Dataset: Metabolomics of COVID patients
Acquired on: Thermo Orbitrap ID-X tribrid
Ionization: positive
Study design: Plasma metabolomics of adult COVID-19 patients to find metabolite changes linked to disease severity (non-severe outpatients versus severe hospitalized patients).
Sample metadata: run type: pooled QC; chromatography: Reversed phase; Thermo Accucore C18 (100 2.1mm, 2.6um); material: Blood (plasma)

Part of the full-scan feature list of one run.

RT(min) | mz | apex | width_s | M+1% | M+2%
10.75 | 250.086 | 3.4e5 | 4 | - | -
10.75 | 384.193 | 3.1e5 | 3 | - | -
10.75 | 327.251 | 2.4e5 | 7 | - | -
10.75 | 321.157 | 2.3e5 | 2 | - | -
10.75 | 328.190 | 2.2e5 | 4 | - | -
10.75 | 183.102 | 2.2e5 | 38 | - | -
10.75 | 306.177 | 2.0e5 | 4 | - | -
10.75 | 104.963 | 2.0e5 | 42 | - | -
10.75 | 409.311 | 1.9e5 | 45 | - | -
10.75 | 381.336 | 1.6e5 | 4 | - | -
10.76 | 458.347 | 7.2e5 | 4 | 30 | -
10.76 | 297.241 | 5.9e5 | 13 | - | -
10.76 | 414.321 | 5.7e5 | 4 | 20 | -
10.76 | 397.294 | 4.7e5 | 5 | 39 | -
10.76 | 357.282 | 3.5e5 | 21 | - | -
10.76 | 383.295 | 2.7e5 | 26 | - | -
10.76 | 370.295 | 2.5e5 | 4 | - | -
10.76 | 294.240 | 2.3e5 | 6 | - | -
10.76 | 403.318 | 2.0e5 | 4 | - | -
10.76 | 284.164 | 1.7e5 | 3 | - | -
10.76 | 371.277 | 1.6e5 | 4 | - | -
10.77 | 70.981 | 4.1e5 | 4 | - | -
10.77 | 336.326 | 3.1e5 | 4 | - | -
10.77 | 307.224 | 3.0e5 | 14 | - | -
10.77 | 283.225 | 2.7e5 | 7 | - | -
10.77 | 297.225 | 1.7e5 | 7 | - | -
10.77 | 294.920 | 1.6e5 | 20 | - | -
10.77 | 76.953 | 1.5e5 | 32 | - | -
10.78 | 335.256 | 3.1e5 | 30 | - | -
10.78 | 349.177 | 3.1e5 | 4 | - | -
10.78 | 381.279 | 3.0e5 | 26 | - | -
10.78 | 284.084 | 2.3e5 | 5 | - | -
10.78 | 464.337 | 1.6e5 | 6 | - | -
10.78 | 223.064 | 1.5e5 | 3 | - | -
10.78 | 445.120 | 1.5e5 | 3 | - | -
10.79 | 325.235 | 1.8e6 | 4 | 18 | -
10.79 | 427.245 | 3.8e5 | 8 | - | -
10.79 | 130.050 | 2.0e5 | 96 | - | -
10.79 | 429.261 | 1.8e5 | 8 | - | -
10.80 | 120.102 | 1.1e6 | 7 | - | -
10.80 | 393.279 | 5.4e5 | 19 | - | -
10.80 | 352.321 | 3.6e5 | 4 | - | -
10.80 | 526.293 | 3.5e5 | 8 | - | -
10.80 | 521.345 | 1.8e5 | 5 | - | -
10.82 | 116.948 | 1.4e6 | 62 | - | -
10.82 | 101.096 | 1.0e6 | 6 | - | -
10.82 | 502.293 | 9.3e5 | 7 | 32 | -
10.82 | 128.071 | 8.9e5 | 145 | - | -
10.82 | 289.274 | 4.7e5 | 6 | 27 | -
10.82 | 433.292 | 2.8e5 | 6 | - | -
10.82 | 477.319 | 2.6e5 | 4 | 37 | -
10.82 | 326.296 | 2.4e5 | 42 | - | -
10.82 | 425.287 | 2.3e5 | 4 | - | -
10.83 | 311.256 | 2.0e6 | 6 | 16 | -
10.83 | 106.964 | 1.4e6 | 28 | - | -
10.83 | 152.969 | 6.9e5 | 65 | - | -
10.83 | 355.282 | 6.2e5 | 8 | 20 | -
10.83 | 267.229 | 3.3e5 | 5 | - | -
10.83 | 367.300 | 1.8e5 | 23 | - | -
10.83 | 270.623 | 1.8e5 | 9 | - | -
10.84 | 478.293 | 1.5e6 | 9 | 32 | -
10.84 | 397.311 | 3.5e5 | 25 | - | -
10.84 | 257.074 | 3.2e5 | 36 | - | -
10.84 | 169.086 | 2.4e5 | 36 | - | -
10.84 | 102.128 | 2.3e5 | 61 | - | -
10.84 | 403.246 | 1.9e5 | 3 | - | -
10.84 | 107.972 | 1.8e5 | 17 | - | -
10.84 | 381.297 | 1.7e5 | 12 | - | -
10.84 | 163.977 | 1.5e5 | 45 | - | -
10.85 | 103.006 | 1.1e6 | 24 | - | -
10.85 | 228.232 | 6.8e5 | 9 | 16 | -
10.85 | 258.623 | 3.0e5 | 11 | - | -
10.85 | 90.949 | 2.7e5 | 53 | - | -
10.85 | 250.214 | 2.6e5 | 5 | - | -
10.85 | 443.334 | 2.5e5 | 6 | - | -
10.85 | 250.635 | 1.7e5 | 9 | - | -
10.86 | 88.953 | 5.2e5 | 38 | - | -
10.86 | 399.308 | 3.4e5 | 7 | - | -
10.86 | 309.240 | 2.5e5 | 17 | - | -
10.86 | 299.240 | 1.7e5 | 7 | - | -
10.87 | 119.019 | 2.1e6 | 23 | - | -
10.87 | 337.308 | 8.4e5 | 4 | 21 | -
10.87 | 473.345 | 3.5e5 | 4 | 28 | -
10.87 | 138.952 | 2.9e5 | 71 | - | -
10.87 | 517.371 | 2.4e5 | 4 | - | -
10.87 | 97.101 | 2.0e5 | 5 | - | -
10.87 | 111.117 | 1.6e5 | 7 | - | -
10.88 | 120.102 | 1.1e6 | 4 | - | -
10.88 | 70.981 | 9.0e5 | 6 | - | -
10.88 | 429.319 | 6.1e5 | 4 | 20 | -
10.88 | 385.292 | 5.3e5 | 4 | 27 | -
10.88 | 253.214 | 2.7e5 | 4 | - | -
10.88 | 311.240 | 1.9e5 | 10 | - | -
10.89 | 443.171 | 1.7e6 | 7 | - | -
10.89 | 105.040 | 5.8e5 | 51 | - | -
10.89 | 341.266 | 4.8e5 | 4 | 21 | -
10.89 | 297.241 | 3.0e5 | 8 | - | -
10.89 | 399.358 | 2.3e5 | 4 | - | -
10.89 | 322.168 | 1.7e5 | 3 | - | -
10.90 | 323.176 | 1.1e6 | 4 | 23 | -
10.90 | 122.975 | 7.3e5 | 65 | - | -
10.90 | 377.266 | 3.7e5 | 6 | 33 | -
10.90 | 273.206 | 1.8e5 | 6 | - | -
10.91 | 339.251 | 5.3e5 | 4 | 24 | -
10.91 | 357.204 | 3.3e5 | 4 | - | -
10.91 | 440.277 | 2.4e5 | 5 | - | -
10.91 | 183.101 | 1.9e5 | 7 | - | -
10.91 | 151.045 | 1.5e5 | 29 | - | -
10.92 | 118.964 | 9.3e5 | 20 | - | -
10.92 | 444.175 | 4.4e5 | 8 | 16 | -
10.92 | 297.279 | 2.7e5 | 13 | 22 | -
10.93 | 301.201 | 3.9e5 | 4 | - | -
10.93 | 405.334 | 3.2e5 | 5 | - | -
10.93 | 337.272 | 2.8e5 | 8 | - | -
10.93 | 335.152 | 2.5e5 | 4 | - | -
10.93 | 540.366 | 2.4e5 | 6 | - | -
10.93 | 465.153 | 1.6e5 | 6 | - | -
10.93 | 297.243 | 1.5e5 | 11 | - | -
10.94 | 317.179 | 5.2e5 | 4 | - | -
10.94 | 99.092 | 2.2e5 | 36 | - | -
10.94 | 300.290 | 2.0e5 | 7 | - | -
10.95 | 121.017 | 3.1e5 | 43 | - | -
10.95 | 375.323 | 2.8e5 | 4 | 33 | -
10.95 | 353.341 | 1.8e5 | 4 | - | -
10.96 | 106.964 | 1.4e6 | 10 | - | -
10.96 | 120.102 | 1.1e6 | 4 | - | -
10.96 | 427.303 | 2.9e5 | 5 | - | -
10.96 | 120.020 | 2.8e5 | 43 | - | -
10.96 | 455.296 | 2.2e5 | 10 | - | -
10.96 | 445.365 | 1.7e5 | 5 | - | -
10.96 | 101.010 | 1.6e5 | 2 | - | -
10.97 | 70.981 | 1.1e6 | 7 | - | -
10.97 | 102.009 | 1.0e6 | 20 | - | -
10.97 | 317.162 | 3.2e5 | 4 | - | -
10.97 | 313.256 | 1.5e5 | 13 | - | -
10.98 | 313.169 | 4.3e5 | 4 | - | -
10.98 | 267.163 | 3.4e5 | 3 | - | -
10.98 | 299.189 | 3.0e5 | 5 | - | -
10.99 | 101.096 | 1.1e6 | 13 | - | -
10.99 | 315.238 | 4.1e5 | 4 | - | -
10.99 | 267.229 | 3.1e5 | 4 | - | -
11.00 | 120.102 | 9.8e5 | 5 | 7 | -
11.00 | 278.245 | 2.6e5 | 4 | - | -
11.00 | 129.102 | 2.3e5 | 45 | - | -
11.00 | 351.229 | 2.2e5 | 4 | - | -
11.01 | 256.263 | 1.5e6 | 5 | 17 | -
11.01 | 271.115 | 2.3e5 | 11 | - | -
11.02 | 325.292 | 1.2e6 | 55 | - | -
11.02 | 454.293 | 7.4e5 | 10 | - | -
11.02 | 379.300 | 4.4e5 | 34 | - | -
11.02 | 431.209 | 2.2e5 | 5 | - | -
11.02 | 342.770 | 1.8e5 | 3 | - | -
11.02 | 309.227 | 1.7e5 | 3 | - | -
11.02 | 311.152 | 1.7e5 | 5 | - | -
11.02 | 397.183 | 1.6e5 | 15 | - | -
11.02 | 337.162 | 1.5e5 | 19 | - | -
11.03 | 348.311 | 1.2e6 | 5 | 18 | -
11.03 | 433.209 | 1.1e6 | 5 | 23 | 39
11.03 | 480.308 | 6.7e5 | 7 | 26 | -
11.03 | 369.240 | 6.2e5 | 5 | 22 | -
11.03 | 239.237 | 4.4e5 | 5 | - | -
11.03 | 784.584 | 3.3e5 | 12 | 59 | -
11.03 | 496.340 | 3.1e5 | 13 | 34 | -
11.03 | 225.110 | 2.3e5 | 35 | - | -
11.03 | 759.572 | 1.9e5 | 5 | - | -
11.03 | 293.179 | 1.7e5 | 5 | - | -
11.03 | 339.184 | 1.6e5 | 7 | - | -
11.03 | 88.316 | 1.6e5 | 4 | - | -
11.03 | 327.142 | 1.6e5 | 18 | - | -
11.04 | 683.542 | 1.3e6 | 4 | 40 | 9
11.04 | 515.396 | 8.3e5 | 4 | 65 | -
11.04 | 507.407 | 3.8e5 | 3 | 73 | -
11.04 | 282.279 | 3.0e5 | 4 | - | -
11.04 | 342.269 | 2.4e5 | 5 | - | -
11.05 | 341.157 | 3.2e5 | 8 | - | -
11.06 | 70.981 | 1.3e6 | 4 | - | -
11.06 | 369.351 | 5.1e5 | 19 | - | -
11.06 | 191.103 | 1.9e5 | 50 | - | -
11.07 | 103.006 | 8.9e5 | 2 | - | -
11.07 | 365.284 | 3.3e5 | 55 | 21 | -
11.08 | 357.300 | 2.4e5 | 6 | - | -
11.09 | 183.102 | 1.8e5 | 8 | - | -
11.09 | 370.355 | 1.7e5 | 10 | - | -
11.09 | 361.235 | 1.6e5 | 4 | - | -
11.10 | 379.282 | 1.3e6 | 6 | 23 | -
11.10 | 239.089 | 2.0e5 | 71 | - | -
11.10 | 351.220 | 1.8e5 | 4 | - | -
11.10 | 270.279 | 1.8e5 | 4 | - | -
11.11 | 468.308 | 1.6e6 | 5 | 27 | 4
11.11 | 325.271 | 1.7e5 | 6 | - | -
11.11 | 490.290 | 1.5e5 | 4 | - | -
11.12 | 337.167 | 1.6e6 | 4 | 16 | 35
11.12 | 365.200 | 1.3e6 | 5 | 23 | 7
11.12 | 120.102 | 1.1e6 | 6 | - | -
11.12 | 349.222 | 2.7e5 | 5 | - | -
11.12 | 385.235 | 2.2e5 | 8 | 35 | -
11.12 | 321.228 | 2.1e5 | 4 | - | -
11.12 | 335.167 | 1.9e5 | 5 | - | -
11.13 | 303.217 | 9.4e5 | 5 | 13 | 18
11.13 | 73.065 | 8.4e5 | 4 | - | -
11.13 | 335.243 | 5.5e5 | 5 | - | -
11.13 | 542.324 | 5.3e5 | 6 | 39 | -
11.13 | 337.205 | 3.4e5 | 5 | - | -
11.13 | 290.639 | 3.1e5 | 5 | 36 | -
11.14 | 309.297 | 1.5e5 | 33 | - | -
11.15 | 121.987 | 3.5e5 | 57 | - | -
11.16 | 70.981 | 1.9e6 | 6 | - | -
11.16 | 106.964 | 1.3e6 | 4 | - | -
11.16 | 494.324 | 1.3e6 | 6 | - | -
11.16 | 101.096 | 1.1e6 | 6 | 8 | -
11.16 | 130.965 | 1.9e5 | 5 | - | -
11.17 | 106.944 | 2.9e5 | 60 | - | -
11.17 | 501.376 | 1.6e5 | 4 | - | -
11.18 | 166.985 | 1.9e6 | 65 | - | -
11.18 | 119.019 | 1.7e6 | 12 | - | -
11.18 | 108.959 | 5.4e5 | 58 | - | -
11.18 | 86.956 | 1.7e5 | 10 | - | -
11.19 | 106.964 | 1.3e6 | 4 | - | -
11.19 | 457.350 | 1.9e5 | 4 | - | -
11.19 | 144.992 | 1.8e5 | 22 | - | -
11.20 | 518.324 | 9.2e5 | 6 | 26 | -
11.20 | 469.389 | 1.8e5 | 8 | - | -
11.20 | 203.059 | 1.5e5 | 14 | - | -
11.21 | 367.282 | 1.7e6 | 6 | 25 | -
11.21 | 278.639 | 4.8e5 | 6 | 47 | -
11.21 | 116.988 | 2.5e5 | 9 | - | -
11.21 | 345.300 | 1.6e5 | 5 | - | -
11.23 | 136.954 | 1.8e6 | 218 | - | -
11.23 | 413.324 | 5.3e5 | 8 | 33 | -
11.23 | 429.252 | 2.3e5 | 5 | - | -
11.23 | 216.911 | 2.1e5 | 17 | - | -
11.24 | 101.096 | 1.0e6 | 25 | - | -
11.24 | 73.065 | 8.2e5 | 6 | - | -
11.24 | 144.981 | 6.7e5 | 28 | - | -
11.24 | 88.991 | 2.5e5 | 27 | - | -
11.26 | 134.997 | 7.7e5 | 26 | - | -
11.26 | 88.953 | 5.6e5 | 25 | - | -
11.26 | 262.636 | 4.2e5 | 6 | - | -
11.26 | 154.965 | 2.8e5 | 58 | - | -
11.26 | 132.903 | 2.8e5 | 35 | - | -
11.26 | 411.770 | 2.4e5 | 19 | - | -
11.27 | 253.631 | 1.9e6 | 5 | 19 | -
11.27 | 271.658 | 6.7e5 | 5 | 33 | -
11.27 | 288.633 | 2.4e5 | 6 | 51 | -
11.27 | 130.965 | 2.1e5 | 5 | - | -
11.27 | 214.918 | 1.9e5 | 14 | - | -
11.27 | 202.932 | 1.7e5 | 15 | - | -
11.28 | 70.981 | 1.8e6 | 2 | - | -
11.28 | 149.012 | 1.4e6 | 27 | - | -
11.28 | 490.290 | 7.2e5 | 6 | 21 | -
11.29 | 73.065 | 9.0e5 | 6 | - | -
11.29 | 512.335 | 8.7e5 | 6 | 25 | -
11.29 | 303.647 | 5.3e5 | 6 | 40 | -
11.29 | 367.991 | 2.0e5 | 15 | - | -
11.29 | 183.101 | 1.6e5 | 6 | - | -
11.30 | 275.644 | 5.3e5 | 8 | 33 | -
11.30 | 291.021 | 1.8e5 | 21 | - | -
11.30 | 123.983 | 1.5e5 | 24 | - | -
11.31 | 568.340 | 6.0e5 | 6 | 34 | -
11.32 | 102.970 | 4.7e5 | 27 | - | -
11.32 | 258.650 | 4.0e5 | 6 | 32 | -
11.33 | 516.306 | 7.2e5 | 8 | 29 | -
11.33 | 283.658 | 5.7e5 | 6 | 58 | -
11.33 | 455.334 | 4.6e5 | 5 | 31 | -
11.33 | 301.631 | 1.7e5 | 7 | - | -
11.34 | 566.322 | 6.6e5 | 5 | 38 | -
11.34 | 470.801 | 5.8e5 | 5 | 22 | -
11.34 | 130.965 | 2.1e5 | 14 | - | -
11.34 | 462.812 | 1.9e5 | 5 | 46 | -
11.35 | 70.981 | 1.9e6 | 11 | - | -
11.35 | 275.626 | 2.7e5 | 6 | - | -
11.35 | 432.785 | 1.9e5 | 4 | - | -
11.36 | 445.793 | 5.8e5 | 5 | 54 | -
11.36 | 300.633 | 2.8e5 | 6 | 34 | -
11.37 | 471.303 | 3.5e5 | 5 | 36 | -
11.37 | 394.759 | 1.8e5 | 5 | - | -
11.37 | 409.219 | 1.5e5 | 5 | - | -
11.38 | 343.269 | 4.9e5 | 5 | 33 | -
11.38 | 313.167 | 3.7e5 | 6 | - | -
11.38 | 339.287 | 2.1e5 | 4 | - | -
11.39 | 295.195 | 1.2e6 | 5 | 16 | -
11.39 | 327.221 | 9.6e5 | 5 | 25 | -
11.39 | 345.193 | 7.3e5 | 5 | 19 | 36
11.40 | 341.200 | 2.0e6 | 5 | 21 | -
11.40 | 313.205 | 3.5e5 | 5 | - | -
11.40 | 361.280 | 2.1e5 | 5 | - | -
11.40 | 315.163 | 2.1e5 | 5 | - | -
11.40 | 551.435 | 2.0e5 | 4 | - | -
11.40 | 546.356 | 2.0e5 | 7 | - | -
11.40 | 359.210 | 1.9e5 | 5 | - | -
11.41 | 143.082 | 1.1e6 | 189 | - | -
11.41 | 285.131 | 3.3e5 | 22 | - | -
11.41 | 357.248 | 2.5e5 | 6 | - | -
11.41 | 377.219 | 2.2e5 | 5 | - | -
11.41 | 373.226 | 1.5e5 | 5 | - | -
11.42 | 284.295 | 5.4e5 | 6 | 17 | -
11.42 | 102.055 | 4.1e5 | 196 | - | -
11.42 | 267.120 | 4.0e5 | 27 | - | -
11.42 | 407.767 | 2.9e5 | 2 | - | -
11.42 | 337.162 | 2.2e5 | 17 | - | -
11.42 | 225.073 | 1.9e5 | 18 | - | -
11.42 | 112.112 | 1.6e5 | 7 | - | -
11.43 | 271.658 | 1.1e6 | 5 | 39 | -
11.43 | 289.631 | 3.5e5 | 4 | - | -
11.43 | 468.289 | 2.3e5 | 10 | - | -
11.43 | 130.086 | 1.6e5 | 8 | - | -
11.44 | 339.183 | 2.7e5 | 5 | - | -
11.44 | 367.172 | 2.2e5 | 12 | - | -
11.44 | 420.775 | 2.1e5 | 3 | - | -
11.45 | 73.065 | 1.0e6 | 17 | - | -
11.45 | 288.633 | 8.1e5 | 5 | 36 | -
11.45 | 159.076 | 2.5e5 | 92 | - | -
11.45 | 281.643 | 2.1e5 | 5 | - | -
11.45 | 339.141 | 2.1e5 | 24 | - | -
11.45 | 357.188 | 2.0e5 | 14 | - | -
11.45 | 468.785 | 1.7e5 | 5 | - | -
11.45 | 369.188 | 1.7e5 | 26 | - | -
11.46 | 321.210 | 5.8e5 | 7 | 26 | -
11.46 | 367.215 | 5.2e5 | 5 | - | -
11.46 | 381.310 | 4.2e5 | 5 | - | -
11.46 | 288.652 | 2.4e5 | 5 | - | -
11.46 | 337.259 | 2.4e5 | 7 | - | -
11.46 | 451.815 | 2.3e5 | 6 | - | -
11.46 | 396.690 | 2.3e5 | 4 | - | -
11.46 | 272.657 | 2.1e5 | 7 | - | -
11.46 | 519.918 | 2.1e5 | 3 | - | -
11.46 | 369.300 | 1.8e5 | 8 | - | -
11.46 | 116.988 | 1.7e5 | 5 | - | -
11.46 | 339.178 | 1.5e5 | 16 | - | -
11.46 | 255.120 | 1.5e5 | 17 | - | -
11.47 | 450.812 | 1.1e6 | 6 | 58 | -
11.47 | 381.282 | 8.0e5 | 4 | - | -
11.47 | 428.293 | 6.8e5 | 10 | 19 | -
11.47 | 467.787 | 4.5e5 | 7 | - | -
11.47 | 297.131 | 3.5e5 | 12 | - | -
11.47 | 531.324 | 3.3e5 | 6 | - | -
11.47 | 310.310 | 3.3e5 | 6 | - | -
11.47 | 311.147 | 3.1e5 | 27 | - | -
11.47 | 193.047 | 2.5e5 | 10 | - | -
11.47 | 355.173 | 2.4e5 | 19 | - | -
11.47 | 570.355 | 2.2e5 | 6 | - | -
11.47 | 464.239 | 1.8e5 | 9 | - | -
11.48 | 539.313 | 1.0e6 | 6 | 50 | -
11.48 | 637.955 | 6.0e5 | 5 | 57 | -
11.48 | 169.086 | 3.1e5 | 11 | - | -
11.48 | 104.107 | 2.3e5 | 10 | - | -
11.48 | 379.794 | 2.2e5 | 8 | - | -
11.48 | 285.279 | 2.0e5 | 5 | - | -
11.49 | 461.241 | 1.4e6 | 10 | 22 | 41
11.49 | 361.322 | 5.2e5 | 8 | - | -
11.49 | 549.454 | 4.9e5 | 7 | 103 | -
11.49 | 566.429 | 2.8e5 | 8 | - | -
11.49 | 260.639 | 2.6e5 | 4 | - | -
11.49 | 97.101 | 2.1e5 | 9 | - | -
11.49 | 95.325 | 2.1e5 | 10 | - | -
11.49 | 353.157 | 1.9e5 | 19 | - | -
11.50 | 397.271 | 2.0e6 | 8 | 27 | -
11.50 | 267.268 | 8.1e5 | 8 | 21 | -
11.50 | 173.536 | 3.8e5 | 8 | - | -
11.50 | 519.417 | 3.5e5 | 5 | - | -
11.50 | 95.324 | 3.0e5 | 8 | - | -
11.50 | 131.086 | 2.1e5 | 33 | - | -
11.50 | 195.074 | 1.9e5 | 12 | - | -
11.50 | 84.045 | 1.7e5 | 40 | - | -
11.50 | 411.199 | 1.6e5 | 19 | - | -
11.51 | 736.597 | 3.9e5 | 5 | 80 | -
11.51 | 95.086 | 3.0e5 | 10 | - | -
11.51 | 325.162 | 2.8e5 | 20 | - | -
11.51 | 459.240 | 2.6e5 | 7 | - | -
11.51 | 343.173 | 2.4e5 | 15 | - | -
11.51 | 309.131 | 2.1e5 | 11 | - | -
11.51 | 390.357 | 1.8e5 | 7 | - | -
11.51 | 81.070 | 1.5e5 | 8 | - | -
11.52 | 381.283 | 8.0e5 | 6 | - | -
11.52 | 381.286 | 6.1e5 | 6 | - | -
11.52 | 625.955 | 3.8e5 | 5 | 109 | -
11.52 | 381.315 | 3.8e5 | 11 | - | -
11.52 | 381.278 | 3.0e5 | 8 | - | -
11.52 | 323.147 | 2.8e5 | 15 | - | -
11.52 | 558.948 | 2.5e5 | 6 | - | -
11.52 | 295.115 | 2.0e5 | 34 | - | -
11.52 | 351.178 | 1.7e5 | 13 | - | -
11.54 | 438.812 | 4.5e5 | 5 | - | -
11.54 | 370.300 | 3.7e5 | 8 | 64 | -
11.54 | 429.288 | 3.7e5 | 10 | - | -
11.54 | 253.141 | 2.8e5 | 21 | - | -
11.54 | 439.793 | 2.0e5 | 8 | - | -
11.54 | 399.269 | 2.0e5 | 9 | - | -
11.54 | 265.105 | 1.9e5 | 21 | - | -
11.54 | 279.120 | 1.8e5 | 10 | - | -
11.54 | 309.167 | 1.7e5 | 21 | - | -
11.54 | 439.230 | 1.7e5 | 6 | - | -
11.55 | 518.322 | 1.9e6 | 6 | 29 | -
11.55 | 447.261 | 3.0e5 | 10 | - | -
11.55 | 508.340 | 2.6e5 | 6 | - | -
11.55 | 269.136 | 2.6e5 | 14 | - | -
11.55 | 387.275 | 2.5e5 | 8 | - | -
11.55 | 381.188 | 2.2e5 | 13 | - | -
11.55 | 184.073 | 2.1e5 | 6 | - | -
11.55 | 527.313 | 2.0e5 | 6 | - | -
